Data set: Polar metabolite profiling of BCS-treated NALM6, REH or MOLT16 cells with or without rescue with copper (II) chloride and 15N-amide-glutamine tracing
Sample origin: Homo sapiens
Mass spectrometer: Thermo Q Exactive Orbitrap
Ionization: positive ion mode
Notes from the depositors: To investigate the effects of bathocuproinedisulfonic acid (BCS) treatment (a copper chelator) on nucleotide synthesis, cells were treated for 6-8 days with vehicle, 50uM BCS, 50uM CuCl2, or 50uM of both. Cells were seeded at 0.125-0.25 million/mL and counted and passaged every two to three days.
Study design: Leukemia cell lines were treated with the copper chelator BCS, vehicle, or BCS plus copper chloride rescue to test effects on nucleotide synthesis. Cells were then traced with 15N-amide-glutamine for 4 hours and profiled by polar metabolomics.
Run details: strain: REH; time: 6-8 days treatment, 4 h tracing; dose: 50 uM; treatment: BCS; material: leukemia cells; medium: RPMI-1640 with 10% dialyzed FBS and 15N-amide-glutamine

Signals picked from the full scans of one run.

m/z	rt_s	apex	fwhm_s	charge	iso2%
256.046	306	8.5e5	41	-	-
87.092	306	5.5e5	6	-	-
455.032	306	5.2e5	59	1	-
111.092	306	5.0e5	6	-	-
257.039	306	4.4e5	14	-	-
117.066	306	3.2e5	25	-	-
150.103	306	3.0e5	14	-	-
181.991	306	2.3e5	58	-	-
134.071	306	2.0e5	26	-	-
164.093	306	1.8e5	28	-	-
307.048	306	1.7e5	35	-	-
172.108	306	1.7e5	17	-	-
158.093	306	1.5e5	12	-	-
334.059	306	1.4e5	12	-	-
121.069	306	1.2e5	36	-	-
226.071	306	1.1e5	46	-	-
163.112	306	1.0e5	32	-	-
791.963	308	2.7e5	45	-	-
220.082	308	2.4e5	30	-	-
298.048	308	2.0e5	45	-	-
545.037	309	2.4e5	58	-	-
209.056	309	2.0e5	41	-	-
413.021	309	1.2e5	16	-	-
227.049	311	4.5e5	43	-	-
203.075	311	1.2e5	12	-	-
243.043	311	1.0e5	10	-	-
90.218	311	9.7e4	39	-	-
233.085	312	1.2e5	26	-	-
255.108	312	1.1e5	12	-	-
291.118	312	9.9e4	28	-	-
308.097	312	9.7e4	14	-	-
222.097	313	7.3e5	9	-	-
154.098	313	6.1e5	14	-	-
127.087	313	5.1e5	12	-	-
172.061	313	5.1e5	9	-	-
126.066	313	4.9e5	20	-	-
406.015	313	4.9e5	25	-	-
450.932	313	4.4e5	7	-	-
152.082	313	4.1e5	20	-	-
128.082	313	3.9e5	20	-	-
170.093	313	3.8e5	20	-	-
481.048	313	3.7e5	23	-	-
193.109	313	3.4e5	14	-	-
169.109	313	3.4e5	13	-	-
168.113	313	3.1e5	13	-	-
141.077	313	2.8e5	10	-	-
102.066	313	2.7e5	25	-	-
221.113	313	2.7e5	16	-	-
123.067	313	2.5e5	14	-	-
377.983	313	2.5e5	33	-	-
144.113	313	2.4e5	12	-	-
295.048	313	2.3e5	20	-	-
145.097	313	2.2e5	41	-	-
144.077	313	2.1e5	23	-	-
161.092	313	2.1e5	10	-	-
348.064	313	2.1e5	17	-	-
191.093	313	2.1e5	16	-	-
195.088	313	2.1e5	17	-	-
346.977	313	1.9e5	49	-	-
183.124	313	1.9e5	13	-	-
207.124	313	1.8e5	28	-	-
194.093	313	1.8e5	12	-	-
178.098	313	1.7e5	23	-	-
154.061	313	1.6e5	51	-	-
177.114	313	1.6e5	43	-	-
211.119	313	1.5e5	29	-	-
236.114	313	1.5e5	9	-	-
90.547	313	1.5e5	6	-	-
171.088	313	1.5e5	28	-	-
181.072	313	1.5e5	9	-	-
200.056	313	1.4e5	22	-	-
225.098	313	1.4e5	14	-	-
422.011	313	1.4e5	14	-	-
221.103	313	1.4e5	19	-	-
109.076	313	1.4e5	19	-	-
308.069	313	1.3e5	30	-	-
266.022	313	1.3e5	52	-	-
406.999	313	1.2e5	41	-	-
192.125	313	1.2e5	19	-	-
128.071	313	1.2e5	20	-	-
150.065	313	1.1e5	45	-	-
435.938	313	1.1e5	23	-	-
115.050	313	1.1e5	51	-	-
184.072	313	1.0e5	26	-	-
224.114	313	1.0e5	13	-	-
181.061	313	1.0e5	35	-	-
76.039	313	9.6e4	35	-	-
219.057	313	8.6e4	52	-	-
111.092	315	4.1e5	16	-	-
225.087	315	3.8e5	28	-	-
164.082	315	2.2e5	17	-	-
184.108	315	2.1e5	17	-	-
166.050	315	2.0e5	42	-	-
245.113	315	1.8e5	117	-	-
233.113	315	1.7e5	16	-	-
166.071	315	1.6e5	35	-	-
205.109	315	1.5e5	32	-	-
286.091	315	1.3e5	17	-	-
200.103	315	1.2e5	23	-	-
261.108	315	1.0e5	12	-	-
89.995	316	3.8e5	84	-	-
398.010	316	3.0e5	28	-	-
414.042	316	2.6e5	90	-	-
348.993	316	2.3e5	16	-	-
413.959	316	1.7e5	48	-	-
209.103	316	1.6e5	33	-	-
232.119	316	1.5e5	14	-	-
186.088	316	1.5e5	32	-	-
185.104	316	1.5e5	33	-	-
198.088	316	1.3e5	19	-	-
169.072	316	1.2e5	12	-	-
175.072	316	1.1e5	29	-	-
413.968	318	3.2e5	62	-	-
379.972	318	2.8e5	72	-	-
395.993	318	2.0e5	58	-	-
396.978	318	1.7e5	36	-	-
158.093	318	1.3e5	22	-	-
180.077	318	1.3e5	38	-	-
188.093	318	1.2e5	16	-	-
414.979	318	1.1e5	32	-	-
331.113	318	9.5e4	14	-	-
140.017	319	1.3e5	78	-	-
257.022	319	1.2e5	52	-	-
243.043	319	1.2e5	13	-	-
92.110	321	9.3e5	10	-	-
336.022	321	6.4e5	51	-	-
294.054	321	5.4e5	23	-	-
184.007	321	3.3e5	62	-	-
267.043	321	3.1e5	36	-	-
153.042	321	3.1e5	44	-	-
337.059	321	1.5e5	38	-	-
302.988	321	1.3e5	45	-	-
270.054	321	1.3e5	45	-	-
209.092	321	1.1e5	48	-	-
304.050	321	1.0e5	17	-	-
280.038	321	9.5e4	10	-	-
243.023	322	2.5e5	33	-	-
413.784	322	2.1e5	32	-	-
560.045	322	1.3e5	12	-	-
529.078	322	1.2e5	26	-	-
126.103	324	5.0e5	26	-	-
479.033	324	3.4e5	35	-	-
452.021	324	3.0e5	38	-	-
418.007	324	2.1e5	58	-	-
287.015	324	1.9e5	33	-	-
251.185	324	8.4e4	32	-	-
535.093	325	1.6e5	42	-	-
459.974	325	1.1e5	25	-	-
188.056	327	3.4e5	22	-	-
442.037	327	2.1e5	48	-	-
810.053	327	1.9e5	74	-	-
380.963	327	1.7e5	64	-	-
809.895	327	1.2e5	25	-	-
90.547	327	1.2e5	12	-	-
365.996	328	6.4e5	25	-	-
566.993	328	4.2e5	10	-	-
763.967	328	3.0e5	12	-	-
610.980	328	3.0e5	10	-	-
581.009	328	3.0e5	43	-	-
429.015	328	2.8e5	23	-	-
211.072	328	2.3e5	45	-	-
366.984	328	1.6e5	67	-	-
760.956	328	1.2e5	15	-	-
413.022	328	1.1e5	22	-	-
130.159	329	4.5e5	17	-	-
414.050	331	1.7e5	25	-	-
413.776	331	1.7e5	12	-	-
415.037	331	1.1e5	16	-	-
565.998	332	1.6e5	19	-	-
122.006	332	8.4e4	13	-	-
417.996	334	2.0e5	85	-	-
90.108	335	3.6e5	75	-	-
103.500	335	2.0e5	80	-	-
190.050	335	1.3e5	191	-	-
329.004	335	1.0e5	15	-	-
136.112	337	1.3e5	89	-	-
218.092	337	1.2e5	17	-	-
353.115	338	4.2e5	15	1	-
286.103	338	3.5e5	62	-	-
164.056	338	1.4e5	26	-	-
173.129	338	1.1e5	48	-	-
344.071	338	1.0e5	10	-	-
127.062	340	9.0e5	28	-	-
129.056	340	4.3e5	25	-	-
216.098	340	4.0e5	29	-	-
286.055	340	2.4e5	15	-	-
285.107	340	2.1e5	32	-	-
240.069	340	1.5e5	7	-	-
178.050	340	1.3e5	17	-	-
667.009	340	1.2e5	12	-	-
403.004	340	9.4e4	14	-	-
82.053	340	8.1e4	9	-	-
158.045	341	9.4e5	25	-	-
144.982	341	6.9e5	55	-	-
528.075	341	3.7e5	45	-	-
276.070	341	3.3e5	28	-	-
146.981	341	2.7e5	55	-	-
158.118	341	2.6e5	44	-	-
304.065	341	2.4e5	20	-	-
246.060	341	2.0e5	19	-	-
